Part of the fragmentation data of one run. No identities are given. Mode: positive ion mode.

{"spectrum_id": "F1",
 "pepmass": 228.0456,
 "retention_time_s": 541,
 "peaks": [[91.052, 53], [95.080, 50], [109.103, 43], [125.094, 38], [163.108, 41], [175.103, 36], [175.143, 50], [193.156, 32], [208.034, 24], [228.044, 1000]]}

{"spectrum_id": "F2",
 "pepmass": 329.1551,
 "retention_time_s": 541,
 "peaks": [[139.120, 199], [156.063, 175], [225.110, 138], [261.100, 153], [282.283, 143], [285.113, 201], [287.915, 170], [327.206, 175], [327.251, 524], [329.155, 1000]]}

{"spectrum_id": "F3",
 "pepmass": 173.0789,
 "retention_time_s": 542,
 "peaks": [[130.067, 92], [131.930, 97], [150.016, 230], [150.897, 230], [150.943, 117], [173.076, 1000]]}

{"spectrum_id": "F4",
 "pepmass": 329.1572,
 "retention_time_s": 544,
 "peaks": [[95.090, 292], [165.086, 242], [217.156, 284], [228.106, 375], [244.161, 216], [313.208, 311], [317.166, 261], [327.219, 288], [327.252, 705], [329.160, 1000]]}

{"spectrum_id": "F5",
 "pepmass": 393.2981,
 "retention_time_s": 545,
 "peaks": [[150.023, 211], [167.035, 307], [199.099, 148], [212.929, 186], [279.170, 161], [306.950, 164], [322.258, 232], [377.330, 220], [391.245, 155], [393.297, 1000]]}

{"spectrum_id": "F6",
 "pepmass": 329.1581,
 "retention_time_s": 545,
 "peaks": [[133.104, 167], [149.028, 172], [191.105, 172], [245.886, 170], [253.188, 204], [287.082, 165], [321.205, 138], [327.186, 144], [327.250, 256], [329.158, 1000]]}

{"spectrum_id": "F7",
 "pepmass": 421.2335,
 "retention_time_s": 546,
 "peaks": [[178.998, 194], [250.025, 159], [259.077, 159], [331.224, 225], [375.219, 151], [389.724, 187], [402.315, 156], [419.261, 177], [419.315, 225], [421.237, 1000]]}

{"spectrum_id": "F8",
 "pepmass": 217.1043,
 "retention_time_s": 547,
 "peaks": [[111.038, 36], [169.986, 102], [199.898, 73], [199.960, 68], [210.991, 123], [215.010, 86], [217.102, 1000]]}

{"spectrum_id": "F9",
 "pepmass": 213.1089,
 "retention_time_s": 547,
 "peaks": [[154.909, 233], [173.965, 170], [188.975, 265], [195.121, 249], [195.956, 47], [213.109, 1000]]}

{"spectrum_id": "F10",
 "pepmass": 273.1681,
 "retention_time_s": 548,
 "peaks": [[209.985, 126], [221.002, 180], [237.187, 182], [239.209, 172], [255.121, 108], [256.877, 133], [269.142, 123], [271.158, 106], [271.283, 108], [273.169, 1000]]}

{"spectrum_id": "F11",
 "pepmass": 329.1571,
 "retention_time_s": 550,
 "peaks": [[113.059, 283], [135.118, 236], [206.112, 345], [207.120, 283], [229.097, 326], [306.164, 291], [307.136, 295], [313.236, 256], [327.245, 318], [329.153, 1000]]}

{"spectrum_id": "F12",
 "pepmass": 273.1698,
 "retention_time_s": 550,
 "peaks": [[90.056, 168], [105.070, 130], [113.064, 118], [166.105, 126], [203.024, 116], [208.044, 88], [219.148, 107], [257.203, 111], [271.118, 139], [273.169, 1000]]}

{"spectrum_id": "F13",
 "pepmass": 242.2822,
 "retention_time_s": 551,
 "peaks": [[96.991, 109], [128.050, 126], [143.101, 114], [178.995, 83], [185.013, 54], [187.230, 101], [197.013, 117], [224.167, 78], [226.175, 80], [242.286, 1000]]}

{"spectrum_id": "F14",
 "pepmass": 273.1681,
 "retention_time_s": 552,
 "peaks": [[100.112, 699], [138.066, 735], [148.094, 759], [181.052, 614], [198.022, 590], [204.035, 916], [217.119, 651], [221.035, 1000], [255.139, 542], [271.158, 855]]}

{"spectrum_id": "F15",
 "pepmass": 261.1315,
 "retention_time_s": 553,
 "peaks": [[95.088, 149], [183.080, 37], [203.021, 100], [245.141, 95], [259.113, 143], [261.131, 1000]]}

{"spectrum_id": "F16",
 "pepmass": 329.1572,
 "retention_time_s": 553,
 "peaks": [[121.026, 197], [175.114, 170], [183.172, 153], [264.086, 213], [282.074, 149], [283.004, 194], [283.199, 130], [327.209, 163], [327.237, 216], [329.157, 1000]]}

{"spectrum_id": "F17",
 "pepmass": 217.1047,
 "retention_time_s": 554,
 "peaks": [[172.033, 105], [193.000, 124], [217.105, 1000]]}

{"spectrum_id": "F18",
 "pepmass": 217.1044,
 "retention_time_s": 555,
 "peaks": [[105.045, 114], [169.996, 68], [192.997, 81], [197.015, 106], [198.076, 72], [200.101, 75], [217.104, 1000]]}

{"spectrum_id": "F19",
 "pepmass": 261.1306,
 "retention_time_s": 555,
 "peaks": [[183.108, 108], [196.987, 70], [199.160, 53], [200.970, 110], [207.143, 99], [225.027, 25], [227.125, 62], [229.039, 157], [239.880, 78], [261.133, 1000]]}

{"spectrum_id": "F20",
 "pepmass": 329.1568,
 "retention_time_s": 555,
 "peaks": [[97.065, 246], [100.107, 198], [165.108, 183], [185.122, 189], [244.107, 189], [264.033, 207], [264.894, 177], [307.071, 219], [327.248, 688], [329.158, 1000]]}

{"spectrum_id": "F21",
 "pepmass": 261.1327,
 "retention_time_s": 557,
 "peaks": [[157.047, 65], [169.090, 68], [190.947, 103], [198.952, 111], [202.904, 73], [207.100, 97], [227.126, 77], [255.034, 114], [258.023, 48], [261.132, 1000]]}

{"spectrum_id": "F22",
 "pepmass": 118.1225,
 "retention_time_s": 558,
 "peaks": [[82.939, 254], [118.123, 1000]]}

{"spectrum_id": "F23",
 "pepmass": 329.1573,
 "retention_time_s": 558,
 "peaks": [[99.045, 735], [138.112, 939], [165.094, 755], [228.159, 867], [233.093, 725], [268.258, 714], [304.947, 816], [311.310, 1000], [327.182, 755], [327.255, 867]]}

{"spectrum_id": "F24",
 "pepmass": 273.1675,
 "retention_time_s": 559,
 "peaks": [[81.068, 140], [91.041, 235], [135.116, 269], [221.030, 126], [237.989, 143], [249.012, 126], [257.127, 112], [271.276, 186], [271.326, 143], [273.166, 1000]]}

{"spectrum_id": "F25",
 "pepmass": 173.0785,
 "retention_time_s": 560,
 "peaks": [[102.012, 73], [140.987, 100], [149.943, 149], [156.075, 34], [163.187, 29], [173.080, 1000]]}

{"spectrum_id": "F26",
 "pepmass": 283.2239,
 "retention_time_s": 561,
 "peaks": [[193.159, 153], [199.971, 217], [223.097, 163], [238.042, 138], [247.175, 108], [250.181, 96], [253.987, 160], [259.881, 79], [281.227, 143], [283.223, 1000]]}

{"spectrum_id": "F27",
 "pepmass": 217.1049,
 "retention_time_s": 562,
 "peaks": [[133.968, 141], [169.987, 109], [177.913, 104], [193.001, 111], [193.992, 118], [199.094, 26], [217.104, 1000]]}

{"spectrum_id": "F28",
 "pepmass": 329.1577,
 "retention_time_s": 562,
 "peaks": [[140.005, 90], [181.086, 93], [183.060, 116], [191.020, 92], [207.973, 88], [303.108, 106], [307.026, 100], [311.176, 144], [327.260, 262], [329.158, 1000]]}

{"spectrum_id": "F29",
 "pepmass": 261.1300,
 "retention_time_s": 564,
 "peaks": [[89.061, 138], [148.016, 96], [170.963, 120], [220.906, 138], [227.130, 128], [227.163, 102], [237.009, 116], [246.178, 96], [250.908, 148], [261.129, 1000]]}

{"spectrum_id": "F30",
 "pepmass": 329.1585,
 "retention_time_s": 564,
 "peaks": [[95.085, 265], [108.086, 311], [156.894, 276], [173.131, 237], [183.074, 249], [207.117, 249], [313.167, 315], [327.169, 234], [327.246, 557], [329.160, 1000]]}

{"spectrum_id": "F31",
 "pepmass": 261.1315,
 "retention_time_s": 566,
 "peaks": [[97.065, 183], [101.099, 143], [127.149, 143], [172.113, 173], [185.125, 136], [208.966, 133], [225.149, 178], [242.039, 183], [244.162, 186], [261.129, 1000]]}

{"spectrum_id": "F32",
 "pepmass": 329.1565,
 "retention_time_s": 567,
 "peaks": [[125.136, 170], [188.999, 144], [225.185, 123], [231.055, 152], [295.157, 117], [313.208, 109], [318.232, 121], [327.208, 202], [327.245, 144], [329.156, 1000]]}

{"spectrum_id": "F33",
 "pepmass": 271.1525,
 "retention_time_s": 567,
 "peaks": [[87.042, 885], [97.991, 1000], [99.048, 874], [133.985, 805], [169.096, 782], [207.127, 598], [219.060, 621], [253.124, 632], [253.183, 609], [255.167, 667]]}

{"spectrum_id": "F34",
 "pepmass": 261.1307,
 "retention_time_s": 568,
 "peaks": [[213.891, 154], [227.119, 93], [236.950, 105], [245.205, 118], [261.131, 1000]]}

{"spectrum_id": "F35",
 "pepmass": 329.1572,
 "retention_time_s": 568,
 "peaks": [[165.130, 120], [167.068, 125], [195.223, 135], [207.134, 121], [238.944, 140], [250.953, 129], [273.083, 154], [327.213, 150], [327.245, 455], [329.155, 1000]]}

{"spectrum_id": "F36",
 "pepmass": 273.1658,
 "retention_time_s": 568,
 "peaks": [[91.034, 211], [147.117, 167], [191.176, 110], [201.128, 116], [239.168, 195], [241.255, 141], [255.229, 113], [257.165, 82], [271.153, 170], [273.169, 1000]]}

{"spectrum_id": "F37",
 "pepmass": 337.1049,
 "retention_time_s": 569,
 "peaks": [[110.073, 180], [151.106, 177], [171.135, 217], [180.093, 186], [222.926, 180], [235.098, 189], [291.263, 152], [305.191, 192], [329.981, 194], [337.100, 1000]]}

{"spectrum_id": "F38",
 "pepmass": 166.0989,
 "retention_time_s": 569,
 "peaks": [[84.958, 162], [123.086, 234], [125.985, 208], [131.075, 46], [149.101, 188], [162.005, 99], [166.096, 1000]]}

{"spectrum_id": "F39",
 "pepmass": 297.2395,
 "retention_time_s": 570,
 "peaks": [[123.116, 151], [125.058, 249], [156.012, 148], [177.092, 218], [189.107, 185], [251.183, 164], [255.113, 148], [275.125, 194], [295.112, 197], [297.240, 1000]]}

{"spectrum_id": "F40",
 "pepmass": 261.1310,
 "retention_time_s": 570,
 "peaks": [[100.110, 182], [143.044, 126], [175.092, 80], [179.143, 126], [186.189, 115], [227.133, 133], [235.045, 120], [243.124, 142], [256.047, 86], [261.130, 1000]]}

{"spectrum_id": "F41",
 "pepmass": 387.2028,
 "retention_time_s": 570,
 "peaks": [[129.051, 362], [255.118, 342], [315.923, 271], [327.082, 266], [341.197, 342], [341.242, 327], [371.337, 296], [385.239, 317], [385.306, 266], [387.199, 1000]]}

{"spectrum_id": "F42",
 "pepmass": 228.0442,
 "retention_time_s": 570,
 "peaks": [[100.111, 64], [125.096, 51], [135.077, 27], [226.221, 61], [228.043, 1000]]}

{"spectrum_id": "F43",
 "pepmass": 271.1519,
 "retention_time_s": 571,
 "peaks": [[107.074, 141], [207.125, 187], [217.072, 149], [237.151, 141], [244.044, 147], [249.119, 224], [252.210, 149], [255.160, 128], [269.218, 123], [271.152, 1000]]}

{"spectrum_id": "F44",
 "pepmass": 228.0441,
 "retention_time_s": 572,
 "peaks": [[98.990, 144], [115.007, 135], [134.959, 68], [148.080, 29], [161.120, 19], [167.104, 73], [211.173, 78], [228.045, 1000]]}

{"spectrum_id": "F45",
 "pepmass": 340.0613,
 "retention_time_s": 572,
 "peaks": [[152.117, 108], [182.090, 117], [225.034, 102], [263.237, 129], [281.074, 92], [316.122, 102], [321.208, 117], [338.154, 95], [338.354, 124], [340.059, 1000]]}

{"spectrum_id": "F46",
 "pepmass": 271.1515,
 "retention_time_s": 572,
 "peaks": [[113.053, 93], [137.093, 153], [222.907, 87], [225.898, 80], [229.047, 122], [252.162, 78], [269.114, 173], [271.154, 1000]]}

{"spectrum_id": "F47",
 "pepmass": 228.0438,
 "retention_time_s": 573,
 "peaks": [[167.066, 90], [169.085, 88], [172.093, 149], [205.954, 62], [220.024, 128], [222.934, 105], [226.213, 85], [228.043, 1000]]}

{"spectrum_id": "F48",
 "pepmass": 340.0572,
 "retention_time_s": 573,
 "peaks": [[127.067, 123], [195.100, 136], [203.140, 168], [298.049, 118], [299.007, 125], [312.931, 138], [321.314, 129], [338.112, 155], [338.340, 234], [340.054, 1000]]}

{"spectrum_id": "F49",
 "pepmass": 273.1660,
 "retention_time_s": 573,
 "peaks": [[90.060, 275], [127.077, 143], [154.090, 121], [163.153, 154], [179.109, 136], [214.221, 125], [237.193, 183], [239.162, 118], [271.318, 125], [273.164, 1000]]}

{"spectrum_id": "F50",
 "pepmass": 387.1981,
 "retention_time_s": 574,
 "peaks": [[115.964, 291], [226.890, 249], [243.871, 240], [259.186, 190], [369.188, 354], [371.274, 266], [385.152, 186], [385.246, 696], [385.294, 224], [387.196, 1000]]}

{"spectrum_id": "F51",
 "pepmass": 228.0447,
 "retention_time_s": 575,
 "peaks": [[181.026, 54], [203.901, 83], [209.157, 67], [228.045, 1000]]}

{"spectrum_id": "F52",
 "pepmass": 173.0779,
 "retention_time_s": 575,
 "peaks": [[167.037, 102], [173.080, 1000]]}

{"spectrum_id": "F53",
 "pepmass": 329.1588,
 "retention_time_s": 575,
 "peaks": [[165.125, 125], [239.197, 158], [247.242, 120], [283.150, 321], [294.110, 130], [298.931, 123], [307.883, 151], [327.172, 118], [327.248, 667], [329.156, 1000]]}

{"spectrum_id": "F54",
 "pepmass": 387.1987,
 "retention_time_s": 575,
 "peaks": [[123.044, 830], [129.052, 564], [140.072, 755], [183.102, 681], [221.113, 681], [332.172, 660], [341.197, 766], [369.189, 681], [385.167, 915], [385.256, 1000]]}

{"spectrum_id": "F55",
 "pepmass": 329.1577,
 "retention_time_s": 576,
 "peaks": [[123.035, 235], [181.057, 157], [186.079, 184], [237.155, 131], [277.166, 157], [277.211, 131], [293.211, 184], [327.211, 303], [327.251, 341], [329.158, 1000]]}

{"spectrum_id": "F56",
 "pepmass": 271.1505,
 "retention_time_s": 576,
 "peaks": [[137.117, 343], [142.127, 194], [171.084, 323], [175.111, 198], [212.134, 234], [215.088, 355], [243.240, 226], [253.147, 319], [255.118, 246], [271.150, 1000]]}

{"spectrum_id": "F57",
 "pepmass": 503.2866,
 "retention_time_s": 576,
 "peaks": [[95.088, 213], [182.089, 232], [299.153, 156], [331.229, 180], [411.103, 172], [413.207, 164], [427.172, 191], [469.361, 161], [480.123, 186], [503.284, 1000]]}

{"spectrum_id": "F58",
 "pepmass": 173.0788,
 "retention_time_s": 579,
 "peaks": [[149.942, 37], [158.019, 92], [166.979, 60], [173.080, 1000]]}

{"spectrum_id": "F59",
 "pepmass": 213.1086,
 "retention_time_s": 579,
 "peaks": [[111.082, 669], [195.125, 1000]]}

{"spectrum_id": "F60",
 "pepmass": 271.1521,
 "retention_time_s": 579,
 "peaks": [[149.980, 462], [158.096, 202], [159.076, 240], [173.133, 240], [227.955, 298], [242.912, 207], [246.953, 240], [247.941, 240], [255.156, 264], [271.150, 1000]]}

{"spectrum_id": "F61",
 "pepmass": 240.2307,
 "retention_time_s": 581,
 "peaks": [[239.122, 272], [239.155, 145], [240.181, 80], [240.232, 1000]]}

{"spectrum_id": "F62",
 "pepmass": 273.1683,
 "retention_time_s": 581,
 "peaks": [[112.903, 82], [137.128, 125], [167.108, 99], [183.077, 121], [188.064, 115], [219.169, 140], [221.192, 84], [255.189, 96], [271.310, 85], [273.165, 1000]]}

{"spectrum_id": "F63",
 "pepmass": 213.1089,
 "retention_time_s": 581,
 "peaks": [[133.094, 116], [177.122, 141], [195.121, 130], [213.107, 1000]]}

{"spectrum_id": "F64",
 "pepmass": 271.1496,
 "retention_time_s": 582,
 "peaks": [[115.953, 73], [157.049, 104], [177.088, 129], [201.113, 59], [237.137, 101], [245.076, 38], [252.231, 62], [255.126, 204], [269.239, 60], [271.153, 1000]]}

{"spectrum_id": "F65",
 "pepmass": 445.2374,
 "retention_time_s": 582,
 "peaks": [[85.101, 100], [196.137, 122], [232.013, 108], [237.029, 115], [326.169, 87], [399.229, 96], [407.234, 73], [443.294, 75], [443.322, 125], [445.244, 1000]]}

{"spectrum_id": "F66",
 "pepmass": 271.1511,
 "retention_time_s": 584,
 "peaks": [[109.061, 151], [153.089, 173], [196.186, 145], [230.088, 148], [237.148, 128], [254.209, 143], [255.234, 156], [256.118, 92], [265.084, 189], [271.154, 1000]]}

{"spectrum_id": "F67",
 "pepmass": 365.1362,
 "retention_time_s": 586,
 "peaks": [[99.047, 740], [151.104, 740], [169.052, 790], [214.041, 670], [218.150, 560], [238.071, 560], [307.185, 890], [363.025, 550], [363.185, 1000], [363.347, 590]]}

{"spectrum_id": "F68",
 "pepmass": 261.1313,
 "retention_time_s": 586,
 "peaks": [[144.002, 561], [179.144, 255], [184.102, 255], [259.238, 1000]]}

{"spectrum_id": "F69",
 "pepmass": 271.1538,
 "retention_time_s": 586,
 "peaks": [[80.949, 196], [206.001, 140], [229.072, 129], [235.138, 156], [235.164, 134], [237.152, 215], [250.024, 129], [255.118, 134], [269.268, 143], [271.150, 1000]]}

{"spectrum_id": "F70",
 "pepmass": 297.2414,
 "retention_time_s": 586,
 "peaks": [[87.045, 247], [117.089, 305], [177.122, 193], [195.096, 255], [225.177, 54], [235.131, 205], [238.058, 213], [250.060, 50], [295.086, 226], [297.245, 1000]]}

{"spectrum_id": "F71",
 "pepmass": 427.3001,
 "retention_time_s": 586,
 "peaks": [[111.045, 229], [281.956, 206], [303.195, 225], [333.079, 186], [368.235, 186], [408.090, 216], [410.329, 193], [425.215, 281], [425.288, 503], [427.306, 1000]]}

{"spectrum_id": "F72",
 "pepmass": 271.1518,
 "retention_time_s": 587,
 "peaks": [[101.059, 183], [104.070, 192], [181.086, 140], [183.006, 113], [187.892, 140], [237.015, 151], [254.203, 215], [255.121, 192], [255.233, 145], [271.150, 1000]]}

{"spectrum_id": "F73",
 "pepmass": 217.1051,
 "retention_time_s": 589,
 "peaks": [[131.974, 152], [141.051, 174], [169.993, 107], [217.103, 1000]]}

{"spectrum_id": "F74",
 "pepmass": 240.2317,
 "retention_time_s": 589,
 "peaks": [[96.990, 274], [103.075, 214], [115.920, 95], [135.116, 49], [141.091, 330], [181.124, 70], [240.229, 1000]]}

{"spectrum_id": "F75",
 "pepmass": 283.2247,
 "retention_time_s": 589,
 "peaks": [[101.116, 204], [109.103, 43], [156.887, 294], [215.034, 192], [240.231, 192], [258.089, 137], [261.933, 200], [265.140, 204], [283.225, 1000]]}

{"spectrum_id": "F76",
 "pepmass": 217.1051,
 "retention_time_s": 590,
 "peaks": [[116.000, 90], [123.112, 91], [153.935, 49], [176.991, 72], [192.987, 65], [199.101, 88], [201.116, 87], [211.993, 37], [215.125, 22], [217.104, 1000]]}

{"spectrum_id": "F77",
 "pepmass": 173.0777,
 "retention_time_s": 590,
 "peaks": [[131.931, 192], [173.077, 1000]]}

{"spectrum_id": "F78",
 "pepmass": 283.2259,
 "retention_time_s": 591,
 "peaks": [[97.102, 381], [110.072, 170], [114.089, 77], [159.914, 186], [171.108, 192], [193.185, 167], [203.016, 142], [243.136, 127], [258.895, 105], [283.228, 1000]]}

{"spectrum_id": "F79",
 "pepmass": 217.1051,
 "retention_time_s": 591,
 "peaks": [[169.985, 101], [181.122, 182], [192.986, 99], [217.105, 1000]]}

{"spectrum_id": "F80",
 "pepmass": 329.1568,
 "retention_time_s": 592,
 "peaks": [[91.054, 182], [139.074, 201], [152.067, 264], [187.031, 201], [250.154, 204], [308.026, 164], [327.169, 161], [327.248, 581], [327.282, 195], [329.154, 1000]]}

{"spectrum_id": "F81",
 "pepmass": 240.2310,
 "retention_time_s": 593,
 "peaks": [[133.084, 74], [153.049, 94], [178.984, 85], [195.118, 122], [209.986, 104], [223.119, 115], [227.122, 129], [240.229, 1000]]}

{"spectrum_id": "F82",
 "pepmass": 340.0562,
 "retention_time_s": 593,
 "peaks": [[95.055, 130], [175.102, 46], [232.093, 123], [295.178, 74], [317.202, 27], [321.317, 38], [334.153, 42], [338.122, 203], [338.345, 85], [340.058, 1000]]}

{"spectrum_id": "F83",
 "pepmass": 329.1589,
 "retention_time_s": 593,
 "peaks": [[142.096, 163], [179.106, 281], [195.103, 166], [202.029, 208], [243.119, 155], [278.055, 150], [327.178, 142], [327.208, 158], [327.253, 233], [329.155, 1000]]}

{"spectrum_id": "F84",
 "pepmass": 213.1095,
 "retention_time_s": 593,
 "peaks": [[103.079, 321], [129.043, 52], [153.101, 155], [170.997, 57], [172.101, 152], [195.118, 304], [196.129, 198], [213.109, 1000]]}

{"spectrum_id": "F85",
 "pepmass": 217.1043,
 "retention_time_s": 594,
 "peaks": [[137.093, 112], [171.091, 122], [174.957, 62], [174.993, 74], [181.150, 65], [185.053, 70], [194.921, 95], [201.116, 84], [217.104, 1000]]}

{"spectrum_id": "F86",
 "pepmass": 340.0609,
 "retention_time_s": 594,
 "peaks": [[157.083, 98], [174.020, 84], [184.167, 106], [197.042, 78], [247.110, 88], [309.259, 116], [325.162, 73], [338.111, 167], [338.338, 343], [340.056, 1000]]}

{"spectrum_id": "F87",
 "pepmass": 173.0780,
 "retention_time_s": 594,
 "peaks": [[150.974, 190], [173.078, 1000]]}

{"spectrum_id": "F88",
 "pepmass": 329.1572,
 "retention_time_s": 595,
 "peaks": [[225.106, 186], [230.021, 145], [239.056, 177], [256.118, 154], [268.227, 222], [277.174, 151], [305.967, 198], [327.108, 151], [327.246, 1000], [329.160, 935]]}

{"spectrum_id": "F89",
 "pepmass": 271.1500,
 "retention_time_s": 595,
 "peaks": [[171.099, 576], [228.933, 812], [229.144, 541], [231.012, 353], [231.029, 553], [231.120, 883], [237.114, 412], [246.909, 588], [253.157, 494], [269.138, 1000]]}

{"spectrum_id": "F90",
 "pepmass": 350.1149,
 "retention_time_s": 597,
 "peaks": [[101.071, 77], [187.001, 60], [227.034, 91], [257.884, 60], [268.063, 785], [270.062, 167], [292.067, 64], [307.161, 79], [309.090, 1000], [311.083, 72]]}

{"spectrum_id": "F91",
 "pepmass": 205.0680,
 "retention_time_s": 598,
 "peaks": [[99.005, 1000], [117.017, 94], [137.094, 84], [140.030, 129], [157.041, 145], [163.096, 160], [165.113, 166], [175.019, 341], [198.969, 97], [205.066, 427]]}

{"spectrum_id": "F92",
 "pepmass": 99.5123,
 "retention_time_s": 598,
 "peaks": [[88.006, 783], [90.508, 757], [97.006, 1000], [99.512, 603]]}

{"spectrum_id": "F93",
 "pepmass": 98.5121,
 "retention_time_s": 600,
 "peaks": [[78.997, 259], [82.996, 318], [87.002, 1000], [88.006, 473], [92.950, 218], [96.013, 923], [97.008, 813]]}

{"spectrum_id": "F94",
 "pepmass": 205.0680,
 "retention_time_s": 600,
 "peaks": [[99.004, 1000], [114.976, 374], [140.028, 180], [145.972, 197], [160.012, 214], [175.022, 710], [175.969, 225], [181.950, 208], [181.985, 264], [205.067, 427]]}

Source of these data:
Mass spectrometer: maXis
Run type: blank
Dataset: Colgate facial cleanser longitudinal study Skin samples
